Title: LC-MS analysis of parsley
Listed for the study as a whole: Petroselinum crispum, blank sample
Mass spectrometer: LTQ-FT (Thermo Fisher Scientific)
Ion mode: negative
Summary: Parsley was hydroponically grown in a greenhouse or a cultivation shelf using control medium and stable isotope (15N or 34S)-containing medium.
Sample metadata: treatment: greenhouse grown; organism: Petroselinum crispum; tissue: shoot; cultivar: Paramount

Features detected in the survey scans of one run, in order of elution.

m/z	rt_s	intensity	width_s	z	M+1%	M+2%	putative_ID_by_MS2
179.056	2454	2.2e4	282	-	-	-
361.150	2473	2.4e5	54	-	-	-
369.156	2473	2.3e5	104	-	-	-
525.220	2473	6.0e4	173	-	-	-
711.346	2473	4.0e4	72	-	-	-
631.258	2491	5.6e4	189	-	-	-
623.199	2491	4.8e4	137	-	-	-
519.243	2491	3.5e4	138	-	-	-
713.361	2491	3.2e4	191	-	-	-
431.156	2491	1.7e4	72	-	-	-
507.208	2509	1.8e6	68	1	24	-	C22H35O13-
461.201	2509	7.2e5	86	1	22	-
589.177	2509	3.3e5	52	1	28	-	C25H33O16-
415.161	2509	3.2e5	68	1	20	-
879.389	2509	1.1e5	86	-	-	-
607.260	2509	4.6e4	88	-	-	-
524.199	2509	3.0e4	136	-	-	-
376.167	2509	1.0e4	70	-	-	-
391.161	2525	8.2e5	68	1	19	-
345.156	2525	4.9e5	84	1	18	-
439.182	2525	3.2e5	50	-	-	-	C18H31O12-
393.178	2525	1.1e5	84	-	-	-
565.250	2525	6.9e4	120	-	-	-
863.317	2525	5.4e4	101	-	-	-
504.151	2525	5.4e4	68	-	-	-
463.124	2525	3.3e4	101	-	-	-
521.225	2525	2.8e4	209	-	-	-
475.218	2525	1.6e4	207	-	-	-
517.156	2541	1.5e6	66	-	-	-	C28H18FN8O2-
463.219	2541	6.1e5	66	-	-	-
377.182	2541	8.7e4	83	-	-	-
549.218	2541	6.8e4	50	-	-	-
371.172	2541	4.0e4	100	-	-	-
881.392	2541	3.3e4	225	-	-	-
697.166	2541	2.2e4	100	-	-	-
403.160	2541	2.1e4	68	-	-	-
293.088	2541	1.8e4	209	-	-	-
325.093	2559	9.5e6	51	1	16	-
787.301	2559	7.0e5	83	-	-	-
789.315	2559	4.1e5	101	-	-	-
741.262	2559	1.7e5	66	-	-	-
373.187	2559	1.5e5	83	-	-	-
417.177	2559	8.5e4	67	-	-	-
526.213	2559	5.8e4	155	-	-	-
799.300	2575	2.3e5	83	-	-	-
429.213	2575	3.1e4	225	-	-	-
480.453	2575	2.6e4	155	-	-	-
411.094	2591	7.2e5	86	-	-	-
511.239	2591	6.5e5	86	1	24	-	C22H39O13-
367.104	2591	5.0e5	68	-	-	-
465.234	2591	3.4e5	68	-	-	-
371.135	2591	1.4e5	137	-	-	-
341.125	2591	1.2e5	68	-	-	-
593.208	2591	1.1e5	153	1	29	-
593.284	2591	7.5e4	102	1	27	-
875.307	2591	6.7e4	191	-	-	-
663.287	2591	6.4e4	103	-	-	-
649.234	2591	4.6e4	69	1	33	-
405.177	2591	2.6e4	243	-	-	-
507.208	2609	1.1e6	53	-	-	-
589.177	2609	5.6e5	69	1	27	-
461.203	2609	5.0e5	53	-	-	-	C21H33O11-
549.255	2609	3.4e5	87	1	27	-
591.192	2609	2.0e5	52	-	-	-
503.249	2609	1.1e5	137	1	29	-
591.268	2609	8.8e4	69	-	-	-
641.301	2627	2.6e5	70	1	33	-
859.416	2627	1.6e5	139	1	39	-
643.224	2627	1.5e5	70	-	-	-
857.403	2627	1.2e5	106	1	44	-
583.333	2627	4.5e4	124	-	-	-
413.146	2627	4.5e4	124	-	-	-
537.327	2627	2.6e4	106	-	-	-
695.349	2643	1.5e5	125	1	34	-
665.302	2643	7.7e4	88	-	-	-
595.223	2643	5.6e4	105	1	26	-
581.317	2643	3.6e4	191	-	-	-
547.239	2661	6.5e5	106	1	28	-
497.167	2661	5.6e5	88	-	-	-	C23H29O12-
371.171	2661	1.1e5	70	-	-	-
415.161	2661	8.4e4	125	-	-	-
945.418	2661	7.9e4	89	-	-	-
453.198	2661	2.4e4	89	-	-	-
1021.468	2661	2.0e4	91	-	-	-
537.217	2661	1.7e4	139	-	-	-
595.301	2661	1.1e4	107	-	-	-
581.147	2679	3.3e4	125	-	-	-
589.253	2679	2.0e4	261	-	-	-
373.187	2697	2.2e5	72	-	-	-
417.177	2697	1.2e5	107	1	19	-
783.371	2697	3.1e4	125	-	-	-
549.255	2716	1.1e6	102	-	-	-
503.250	2716	5.6e5	86	-	-	-
811.192	2716	5.1e5	102	1	35	-
697.364	2716	1.5e5	159	-	-	-
487.182	2716	1.3e5	108	-	-	-
559.167	2716	7.2e4	91	-	-	-
469.135	2750	1.2e7	48	-	-	-	C21H25O12-
367.104	2750	1.9e6	48	-	-	-
387.166	2750	5.0e5	66	1	21	-	C18H27O9-
325.093	2750	2.1e5	160	-	-	-
433.171	2750	1.3e5	66	-	-	-
345.156	2750	6.3e4	105	-	-	-
690.672	2750	5.6e4	90	-	-	-
697.157	2750	4.3e4	173	-	-	-
563.140	2782	6.8e6	55	1	30	-	C26H27O14-
609.146	2782	2.5e6	72	-	-	-
509.223	2782	2.9e5	123	-	-	-
465.198	2782	2.9e5	105	-	-	-
463.218	2782	1.3e5	123	-	-	-
769.387	2782	5.1e4	177	-	-	-
593.151	2821	4.4e6	51	1	30	12	C27H29O15-
665.135	2821	1.2e6	106	-	-	-
621.145	2821	6.3e5	106	-	-	-	C28H29O16-
489.198	2821	2.4e5	137	-	-	-
843.420	2821	2.3e5	75	1	40	-
299.056	2821	1.2e5	65	-	-	-
623.160	2821	1.0e5	65	-	-	-
769.378	2821	2.3e4	137	-	-	-
667.150	2839	2.5e5	65	-	-	-
491.214	2857	3.4e5	114	1	24	-
1244.302	2857	2.4e5	66	-	-	-
419.192	2857	1.2e5	66	-	-	-
181.072	2857	4.6e4	2240	-	-	-
929.421	2871	9.9e4	133	-	-	-
575.271	2871	5.7e4	48	-	-	-
371.171	2887	2.5e5	97	-	-	-
415.160	2887	9.1e4	114	-	-	-
417.177	2887	7.8e4	114	-	-	-
1299.281	2904	1.2e7	51	1	67	27
605.150	2904	6.5e6	83	1	31	8	C28H29O15-
975.216	2904	1.0e6	81	-	-	-
1105.041	2904	3.5e4	165	-	-	-
649.140	2920	8.0e6	67	1	33	12
1065.301	2938	2.1e5	116	-	-	-
418.180	2938	1.5e4	97	-	-	-
679.151	2954	7.2e6	115	1	34	18	C30H31O18-
1359.302	2954	5.4e6	49	1	68	31
635.161	2954	2.9e6	115	1	33	16	C29H31O16-
299.056	2971	1.1e5	64	-	-	-
567.335	2971	3.9e4	236	-	-	-
593.150	2987	9.9e4	81	-	-	-
735.140	3002	9.1e6	48	1	35	10
647.161	3002	2.6e6	48	1	34	-	C30H31O16-
1385.285	3002	2.7e5	48	1	66	-
649.300	3002	3.4e4	132	-	-	-
493.229	3018	8.9e5	62	-	-	-
447.224	3018	7.2e5	78	-	-	-
711.307	3018	6.8e5	47	-	-	-
691.150	3018	2.4e5	62	-	-	-
445.208	3018	1.3e5	81	-	-	-
191.056	3018	3.1e4	1392	-	-	-
373.186	3035	5.1e4	67	-	-	-
753.387	3035	3.6e4	83	-	-	-
913.428	3035	2.4e4	103	-	-	-
269.046	3049	2.1e6	50	-	-	-	C15H9O5-
473.109	3049	1.1e6	67	-	-	-
765.151	3049	8.7e5	67	1	35	12
681.368	3049	8.3e4	98	-	-	-
489.198	3068	1.3e5	134	-	-	-
299.056	3085	8.6e5	73	1	17	-
677.172	3085	5.3e5	73	1	34	-
635.255	3085	4.3e5	68	1	29	-
1197.256	3085	2.2e5	134	1	56	-
577.213	3085	9.6e4	86	-	-	-
547.109	3103	9.6e5	53	-	-	-	C25H23O14-
503.119	3103	9.2e5	67	1	28	5	C24H23O12-
549.118	3103	7.2e4	67	-	-	-
767.368	3103	6.3e4	86	1	37	18
1121.271	3103	4.3e4	121	-	-	-
839.389	3103	3.5e4	103	1	39	-
937.312	3103	3.4e4	69	-	-	-
564.143	3103	1.6e4	263	-	-	-
609.146	3103	1.5e4	141	-	-	-
223.083	3103	7.7e3	213	-	-	-
413.145	3121	2.4e5	86	-	-	-
855.199	3121	8.2e4	86	-	-	-
605.151	3136	1.8e6	68	1	31	-	C28H29O15-
749.192	3136	1.6e6	50	1	37	-
493.229	3136	1.1e6	68	1	23	4
447.224	3136	9.8e5	68	1	22	4
705.203	3136	5.2e5	50	-	-	-
652.159	3136	1.4e5	68	-	-	-
587.140	3136	7.7e4	68	-	-	-
608.165	3136	2.2e4	105	-	-	-
442.021	3136	1.5e4	105	-	-	-
423.224	3154	1.7e5	68	-	-	-
469.229	3154	1.1e5	103	-	-	-
797.230	3154	1.0e5	68	-	-	-
765.355	3154	2.6e4	123	-	-	-
883.228	3171	2.5e5	72	1	44	-
485.238	3171	2.3e4	54	-	-	-
293.087	3171	7.8e3	126	-	-	-
847.229	3189	1.1e5	55	-	-	-
631.239	3208	3.4e4	105	-	-	-
345.155	3208	6.4e3	206	-	-	-
589.156	3226	3.9e5	73	-	-	-	C28H29O14-
849.245	3226	4.9e4	90	-	-	-
969.228	3244	1.1e5	72	1	46	-
573.255	3244	6.2e4	91	-	-	-
537.161	3244	5.7e4	54	-	-	-
653.150	3262	1.1e6	105	-	-	-
863.332	3262	5.3e4	90	-	-	-
617.260	3262	5.3e4	54	1	44	-
803.200	3262	4.7e4	72	-	-	-
921.315	3262	3.2e4	87	-	-	-
951.329	3280	1.3e5	69	1	54	20
771.380	3280	5.2e4	72	-	-	-
993.358	3280	3.5e4	90	-	-	-
743.219	3280	3.3e4	103	-	-	-
627.230	3298	2.1e4	87	-	-	-
284.033	3298	1.7e4	69	-	-	-
1081.410	3313	4.1e5	50	1	57	-
472.133	3313	2.7e5	85	-	-	-
943.263	3313	9.3e4	68	-	-	-
779.220	3313	4.1e4	98	-	-	-
875.263	3313	1.0e4	115	-	-	-
391.161	3313	6.8e3	151	-	-	-
721.176	3331	1.1e5	81	1	33	-
679.351	3331	2.0e4	98	-	-	-
949.332	3347	1.7e5	64	1	55	-
577.286	3347	1.6e5	64	1	26	-
654.155	3347	8.9e4	80	-	-	-
557.130	3360	6.5e6	46	-	-	-
676.292	3393	1.5e5	104	-	-	-
427.140	3393	1.0e5	104	-	-	-
615.171	3407	2.8e7	45	1	33	8	C30H31O14-
1231.346	3407	1.3e7	62	1	65	-
1173.307	3407	2.9e6	42	1	64	27
1088.308	3407	7.5e5	45	-	-	-
719.181	3407	1.0e5	90	-	-	-
943.264	3407	1.0e5	107	-	-	-
1115.264	3422	2.6e7	44	1	60	23
1029.266	3422	1.6e6	58	1	56	20
471.130	3422	1.2e6	91	1	26	4	C24H23O10-
163.040	3422	2.9e5	58	-	-	-
349.093	3422	2.8e5	58	-	-	-
469.152	3422	2.7e5	58	1	28	-
307.082	3422	4.9e4	104	-	-	-
557.255	3422	4.5e4	107	-	-	-
557.130	3436	2.3e7	44	1	30	8
513.140	3436	6.1e6	44	1	29	-	C26H25O11-
655.105	3436	4.9e4	127	-	-	-
270.049	3436	2.1e4	107	-	-	-
675.194	3451	4.5e4	110	-	-	-
606.154	3467	2.2e4	669	-	-	-
588.143	3467	1.7e4	72	-	-	-
833.245	3487	1.2e5	72	-	-	-
855.234	3487	6.4e4	111	-	-	-
163.061	3487	5.0e3	1464	-	-	-
817.254	3505	7.8e4	111	-	-	-
773.264	3505	2.8e4	74	-	-	-
679.152	3505	1.2e4	519	-	-	-
471.130	3523	8.6e5	54	1	26	-	C24H23O10-
357.192	3523	6.4e4	72	-	-	-
307.082	3523	3.5e4	72	-	-	-
427.140	3523	2.7e4	72	-	-	-
945.273	3523	1.6e4	72	-	-	-
903.306	3541	4.4e4	109	1	55	-
857.249	3541	4.4e4	129	1	47	22
676.277	3541	8.7e3	91	-	-	-
615.171	3560	9.3e5	73	1	32	8	C30H31O14-
933.318	3560	2.5e5	111	1	53	-
979.322	3560	2.0e5	129	1	52	-
1232.350	3560	2.9e4	147	1	34	-
813.261	3578	1.1e4	186	-	-	-
1089.310	3578	1.0e4	147	-	-	-
514.144	3596	1.7e5	75	-	-	-
981.301	3596	1.4e5	57	-	-	-
1115.264	3614	2.6e5	205	-	-	-
307.119	3614	2.7e4	95	-	-	-
1118.272	3614	1.8e4	150	1	20	-
605.151	3634	7.7e4	759	-	-	-	C28H29O15-
563.140	3634	2.9e4	744	-	-	-	C26H27O14-
650.144	3634	2.8e4	482	1	38	-
845.250	3634	2.3e4	77	-	-	-
659.272	3634	1.5e4	114	-	-	-
985.272	3634	1.2e4	95	-	-	-
1032.270	3634	1.2e4	187	-	-	-
607.157	3634	6.3e3	372	-	-	-
609.146	3634	5.2e3	315	-	-	-
564.155	3653	3.5e4	77	2	54	-
586.150	3653	2.2e4	114	-	-	-
800.246	3653	1.2e4	77	-	-	-
223.083	3653	5.5e3	933	-	-	-
325.185	3673	5.4e3	317	-	-	-
933.336	3692	5.8e4	74	1	52	-
513.642	3692	1.8e4	114	-	-	-
535.135	3692	7.2e3	243	-	-	-
849.408	3710	7.2e3	129	-	-	-
307.118	3747	1.5e4	55	-	-	-
815.365	3784	7.2e3	93	-	-	-
1032.493	3802	1.2e5	56	1	56	-
269.046	3821	1.1e5	75	1	16	-	C15H9O5-
445.236	3821	1.0e4	167	1	22	-
761.208	3840	7.2e4	93	1	44	-
617.166	3877	3.0e4	111	1	37	12
705.177	3877	2.2e4	56	-	-	-
299.056	3896	1.4e4	74	1	15	-
284.033	3896	5.4e3	74	-	-	-
881.438	3970	8.7e3	74	-	-	-
1014.483	3989	7.6e4	75	1	51	20
1032.492	3989	3.2e4	75	1	56	-
481.257	3989	2.0e4	168	1	22	-	LPG 16:1, C22H43O9P [M-H]-
803.405	4045	3.9e4	56	1	44	-
849.411	4045	2.8e4	75	1	38	-
867.419	4045	1.1e4	93	-	-	-
1005.501	4063	1.2e4	93	-	-	-
1060.524	4101	2.2e4	112	1	58	27
952.483	4176	1.9e4	112	-	-	-
641.352	4176	8.5e3	94	-	-	-
1016.496	4176	8.4e3	112	-	-	-
613.322	4213	4.1e4	93	1	35	-
659.326	4213	8.6e3	75	-	-	-
280.983	4213	7.5e3	131	-	-	-
445.236	4232	1.1e4	131	-	-	-
289.108	4269	7.1e4	75	-	-	-	C16H17O5-
923.311	4307	3.9e4	113	1	53	-
1062.534	4307	6.0e3	93	-	-	-
423.252	4326	3.0e4	256	1	22	-
325.184	4326	1.6e4	219	1	17	-
277.217	4326	1.3e4	94	-	-	-
1042.513	4344	1.3e4	93	-	-	-
1014.519	4382	1.8e4	122	-	-	-
531.280	4400	7.3e5	51	-	-	-
615.172	4400	1.5e4	88	-	-	-
580.963	4400	1.3e4	345	-	-	-
251.071	4414	3.7e6	50	1	17	1
345.156	4414	8.5e3	1967	-	-	-
293.176	4451	9.8e5	52	1	19	-	C17H25O4-
449.266	4485	6.7e3	252	-	-	-
481.256	4485	5.0e3	109	-	-	-
474.262	4503	1.1e5	90	-	-	-	LPE 18:3, C23H42NO7P [M-H]-
309.171	4541	1.5e4	74	-	-	-
490.129	4541	9.7e3	74	-	-	-
784.444	4541	8.9e3	130	-	-	-
786.448	4541	7.8e3	93	-	-	-
871.434	4541	6.3e3	130	-	-	-
641.354	4559	8.2e4	93	1	34	9
492.127	4559	8.6e3	93	-	-	-
705.370	4559	7.3e3	74	-	-	-
687.358	4578	2.3e4	74	1	38	-
562.315	4596	2.0e5	56	1	30	-
505.280	4652	8.5e4	93	-	-	-	C28H41O8-
1043.506	4652	6.3e3	168	-	-	-
883.428	4689	7.3e3	74	-	-	-
279.233	4708	6.0e4	56	-	-	-	C18H31O2-
330.980	4765	2.0e4	112	-	-	-
255.233	4765	8.3e3	111	-	-	-
476.278	4783	6.9e5	74	1	26	4	C23H44NO7P [M-H]-
279.233	4783	5.2e4	74	-	-	-
560.239	4783	6.8e3	112	-	-	-
853.420	4801	6.3e4	74	1	47	-
483.273	4801	4.4e4	130	1	23	-	LPG 16:0, C22H45O9P [M-H]-
269.132	4857	5.3e3	74	-	-	-
699.380	4876	1.4e5	56	-	-	-
513.307	4876	7.2e4	37	-	-	-
277.218	4876	3.3e4	37	-	-	-
549.286	4876	1.3e4	74	-	-	-
824.544	4894	3.8e4	708	-	-	-
564.330	4913	1.0e6	56	1	30	6
504.309	4913	1.1e5	56	1	28	-	C25H47NO7P-
667.359	4931	6.0e3	92	-	-	-
485.282	4950	2.8e5	147	1	31	6
339.200	4950	2.9e4	184	-	-	-
311.169	4950	1.3e4	314	-	-	-
313.238	4950	5.8e3	74	-	-	-
693.385	4968	2.3e4	92	-	-	-
782.414	4968	1.9e4	92	1	49	-
739.392	4968	7.4e3	73	-	-	-
431.244	4987	1.4e6	73	1	29	5	C25H35O6-
453.225	4987	2.2e4	73	-	-	-
285.207	4987	1.7e4	73	-	-	-
370.215	5005	3.4e4	92	-	-	-
825.546	5060	1.8e4	689	1	30	-
340.204	5078	9.5e3	94	-	-	-
737.412	5078	6.2e3	95	-	-	-
887.463	5116	1.9e4	76	-	-	-
727.389	5135	5.6e3	169	-	-	-
478.294	5154	5.9e4	113	1	25	-
773.432	5154	5.6e4	57	-	-	-
695.403	5154	3.2e4	76	1	41	-
693.382	5154	7.7e3	151	-	-	-
561.328	5173	1.1e5	93	-	-	-
551.302	5173	5.6e3	76	-	-	-
449.267	5173	5.5e3	263	-	-	-
881.450	5192	1.0e4	113	1	48	20
520.268	5210	2.3e4	75	-	-	-
433.235	5210	8.5e3	56	-	-	-
540.330	5229	7.2e5	56	1	27	-
480.310	5229	1.1e5	56	-	-	-
530.302	5229	1.1e4	75	-	-	-
566.346	5266	5.4e4	56	-	-	-
629.383	5266	5.0e3	507	1	48	-
630.961	5304	1.6e4	337	1	13	-
311.169	5304	7.1e3	169	1	15	-
327.255	5342	5.0e3	75	-	-	-
459.275	5379	3.1e4	94	1	28	-
785.432	5379	2.9e4	94	1	44	-
707.401	5379	7.2e3	113	1	54	-
